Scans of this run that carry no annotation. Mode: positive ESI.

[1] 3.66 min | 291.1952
133.1010 [100.0]
161.0959 [98.0]
135.0804 [83.5]
119.0855 [83.0]
273.1845 [77.7]
249.1112 [74.5]
81.0702 [73.8]
131.0853 [66.6]
105.0699 [63.6]
93.0702 [61.3]
147.0803 [60.7]
149.0957 [59.4]
107.0856 [57.3]
145.1008 [53.3]

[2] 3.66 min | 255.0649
240.0415 [100.0]
255.0650 [75.7]
209.0596 [37.4]
181.0647 [28.7]
241.0453 [8.7]
72.0813 [5.4]
210.0636 [4.5]
226.0623 [3.9]
195.0444 [3.9]
157.1010 [3.6]
95.0857 [3.2]
81.0705 [3.2]
93.0703 [3.0]
227.0691 [2.8]

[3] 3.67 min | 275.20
133.1012 [100.0]
275.1999 [86.5]
119.0857 [85.9]
105.0701 [67.5]
147.1168 [61.3]
81.0704 [49.7]
91.0546 [47.4]
95.0859 [39.1]
145.1013 [38.4]
131.0855 [37.7]
67.0548 [37.3]
93.0702 [34.2]
107.0857 [32.6]
159.1167 [27.1]

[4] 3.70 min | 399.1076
161.0595 [100.0]
179.0336 [38.8]
162.0673 [20.8]
146.0360 [12.0]
339.0859 [10.6]
149.0232 [8.0]
147.0439 [6.1]
148.0516 [6.1]
133.0649 [5.2]
131.0493 [4.9]
105.0700 [4.5]
307.0601 [3.3]
177.0178 [2.7]
130.0411 [2.3]

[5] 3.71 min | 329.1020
223.0751 [100.0]
279.0647 [55.5]
297.0752 [52.7]
251.0698 [37.6]
254.0570 [34.4]
221.0594 [33.0]
249.0542 [22.5]
268.0728 [21.4]
239.0701 [13.2]
224.0787 [9.5]
280.0689 [7.7]
269.0790 [6.2]
193.0647 [6.1]
298.0797 [5.5]

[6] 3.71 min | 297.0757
223.0750 [100.0]
254.0570 [59.1]
297.0753 [52.7]
221.0593 [45.6]
279.0648 [39.0]
251.0697 [33.2]
268.0724 [23.2]
249.0542 [22.3]
193.0646 [16.9]
239.0699 [12.4]
165.0694 [11.1]
224.0784 [7.8]
195.0801 [7.7]
280.0688 [5.8]

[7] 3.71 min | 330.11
223.0751 [100.0]
279.0650 [52.5]
297.0751 [45.9]
254.0569 [38.5]
251.0700 [37.7]
221.0594 [33.2]
224.0785 [32.7]
268.0722 [24.1]
280.0682 [22.5]
249.0540 [19.9]
298.0790 [19.9]
252.0733 [14.0]
269.0775 [13.8]
239.0695 [10.9]

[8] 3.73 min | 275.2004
133.1010 [100.0]
275.2000 [92.2]
105.0700 [85.6]
119.0855 [81.8]
147.1165 [68.7]
91.0544 [48.2]
81.0703 [45.9]
95.0857 [36.3]
145.1009 [31.2]
131.0852 [28.2]
107.0858 [28.1]
159.1165 [27.9]
93.0701 [26.7]
67.0548 [25.1]

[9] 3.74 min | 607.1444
209.0441 [100.0]
175.0752 [23.0]
371.1117 [16.6]
176.0829 [12.6]
153.0542 [5.3]
353.1008 [4.7]
177.0905 [4.2]
341.1021 [3.4]
210.0475 [3.4]
193.0859 [3.1]
163.0748 [2.1]
163.0387 [2.0]
179.0336 [2.0]

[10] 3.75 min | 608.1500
209.0441 [100.0]
175.0752 [23.5]
210.0474 [14.0]
176.0826 [11.9]
371.1118 [11.8]
153.0542 [5.2]
372.1154 [5.1]
177.0904 [4.2]
341.1010 [4.1]
193.0859 [3.5]
353.1003 [3.1]
177.0182 [2.8]
163.0753 [2.4]
237.0390 [2.3]

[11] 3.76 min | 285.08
252.0414 [100.0]
121.0648 [40.9]
270.0518 [29.7]
267.1740 [20.0]
253.0453 [10.3]
213.1267 [9.4]
224.0456 [4.6]
159.1165 [4.5]
145.1010 [4.4]
107.0857 [4.2]
196.0516 [3.7]
171.0803 [3.7]
199.1115 [3.6]
159.0798 [3.6]

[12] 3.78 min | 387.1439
149.0594 [100.0]
177.0544 [98.5]
133.0648 [49.8]
167.0699 [40.7]
161.0598 [36.9]
192.0780 [29.6]
131.0491 [27.3]
137.0596 [26.0]
105.0701 [23.8]
191.0699 [23.0]
88.0760 [20.9]
163.0387 [19.0]
207.0652 [18.5]
179.0700 [17.4]

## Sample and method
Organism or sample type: Euphorbiaceae
Instrument: Q-Exactive Plus
Study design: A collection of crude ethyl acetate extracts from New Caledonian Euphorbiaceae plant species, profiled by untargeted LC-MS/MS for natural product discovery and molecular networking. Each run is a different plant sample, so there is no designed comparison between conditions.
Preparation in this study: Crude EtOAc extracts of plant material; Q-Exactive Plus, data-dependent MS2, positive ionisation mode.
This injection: material: plant crude extract; setting: New Caledonia; method: Q-Exactive Plus, ddMS2, positive mode; extract: ethyl acetate
Study: New Caledonian Euphorbiaceae part1
Repository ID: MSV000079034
